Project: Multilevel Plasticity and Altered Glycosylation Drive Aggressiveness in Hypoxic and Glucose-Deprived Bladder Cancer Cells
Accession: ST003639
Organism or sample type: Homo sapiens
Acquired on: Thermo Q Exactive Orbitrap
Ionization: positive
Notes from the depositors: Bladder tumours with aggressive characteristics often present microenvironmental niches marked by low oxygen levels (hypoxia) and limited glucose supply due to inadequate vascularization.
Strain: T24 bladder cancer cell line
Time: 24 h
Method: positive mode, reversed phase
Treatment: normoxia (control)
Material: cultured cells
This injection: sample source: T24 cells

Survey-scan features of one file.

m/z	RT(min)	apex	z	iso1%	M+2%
252.9795	1.17	1.1e5	-	-	-
170.9815	1.17	8.6e4	-	-	-
238.9276	1.17	6.8e4	-	-	-
228.8989	1.17	5.4e4	-	-	-
214.0399	1.17	5.0e4	-	-	-
154.9416	1.19	2.8e5	-	-	-
293.8551	1.19	6.4e4	-	-	-
284.8338	1.19	6.0e4	-	-	-
160.9714	1.19	5.5e4	-	-	-
151.9496	1.19	5.2e4	-	-	-
104.0091	1.19	4.4e4	-	-	-
122.0195	1.21	2.2e5	-	-	-
151.9374	1.21	2.2e5	-	-	-
129.0911	1.21	1.7e5	-	-	-
186.9926	1.21	1.7e5	-	-	-
177.1274	1.21	1.5e5	-	-	-
294.8627	1.21	1.4e5	-	-	-
99.0445	1.21	1.0e5	-	-	-
156.9661	1.21	1.0e5	-	-	-
83.0862	1.21	8.1e4	-	-	-
187.9168	1.21	7.8e4	-	-	-
156.9745	1.21	7.0e4	-	-	-
222.9598	1.21	5.3e4	-	-	-
260.9243	1.21	5.1e4	-	-	-
247.2055	1.21	4.8e4	-	-	-
155.9741	1.24	3.1e5	-	-	-
233.0106	1.24	2.5e5	-	-	-
112.9562	1.24	2.2e5	-	-	-
89.9404	1.24	2.2e5	-	-	-
111.1172	1.24	2.0e5	-	-	-
97.0081	1.24	1.9e5	-	-	-
157.1222	1.24	1.9e5	-	-	-
113.0600	1.24	1.7e5	-	-	-
371.1010	1.24	1.7e5	-	-	-
221.1535	1.24	1.7e5	-	-	-
105.9352	1.24	1.5e5	-	-	-
145.9661	1.24	1.4e5	-	-	-
149.9610	1.24	1.4e5	-	-	-
120.0889	1.24	1.3e5	-	-	-
205.1951	1.24	1.2e5	-	-	-
297.0822	1.24	1.1e5	-	-	-
223.0636	1.24	1.1e5	-	-	-
157.9739	1.24	1.1e5	-	-	-
78.9977	1.24	1.1e5	-	-	-
275.8889	1.24	1.0e5	-	-	-
83.0498	1.24	9.8e4	-	-	-
115.1121	1.24	8.3e4	-	-	-
117.9351	1.24	7.0e4	-	-	-
277.8598	1.24	5.8e4	-	-	-
191.0239	1.24	4.9e4	-	-	-
235.2054	1.24	4.9e4	-	-	-
136.0836	1.24	4.7e4	-	-	-
87.0447	1.26	2.6e5	-	-	-
135.9454	1.26	2.5e5	-	-	-
81.0705	1.26	2.4e5	-	-	-
118.9429	1.26	2.4e5	-	-	-
137.1324	1.26	2.2e5	-	-	-
90.9483	1.26	2.2e5	-	-	-
127.0755	1.26	1.9e5	-	-	-
133.1012	1.26	1.7e5	-	-	-
145.1222	1.26	1.7e5	-	-	-
136.0161	1.26	1.6e5	-	-	-
117.9460	1.26	1.6e5	-	-	-
85.0654	1.26	1.5e5	-	-	-
116.9862	1.26	1.2e5	-	-	-
89.0603	1.26	1.1e5	-	-	-
129.1274	1.26	1.1e5	-	-	-
75.0812	1.26	9.8e4	-	-	-
149.9528	1.26	9.2e4	-	-	-
136.0286	1.26	8.5e4	-	-	-
152.0547	1.28	1.8e5	-	-	-
72.0815	1.28	1.7e5	-	-	-
146.9965	1.28	1.4e5	-	-	-
275.0084	1.28	1.4e5	-	-	-
95.0860	1.28	1.2e5	-	-	-
91.0548	1.28	1.1e5	-	-	-
265.0230	1.28	1.0e5	-	-	-
153.0545	1.28	8.8e4	-	-	-
271.2629	1.28	8.4e4	-	-	-
215.1641	1.28	6.8e4	-	-	-
164.1150	1.28	5.4e4	-	-	-
97.1018	1.28	4.9e4	-	-	-
156.0769	1.30	2.9e5	-	-	-
344.0584	1.30	2.5e5	-	-	-
156.0235	1.30	2.3e5	-	-	-
202.9875	1.30	1.9e5	-	-	-
222.0118	1.30	1.4e5	-	-	-
97.0289	1.30	1.1e5	-	-	-
211.0391	1.30	9.9e4	-	-	-
146.0391	1.30	8.8e4	-	-	-
241.1544	1.30	8.5e4	-	-	-
155.1429	1.30	6.2e4	-	-	-
221.1900	1.30	5.2e4	-	-	-
189.5209	1.32	1.1e5	-	-	-
154.9774	1.32	4.9e4	-	-	-
183.1379	1.32	4.6e4	-	-	-
164.0788	1.34	5.8e4	-	-	-
142.0039	1.36	6.0e4	-	-	-
141.0062	1.39	5.8e4	-	-	-
136.0161	1.41	1.7e5	-	-	-
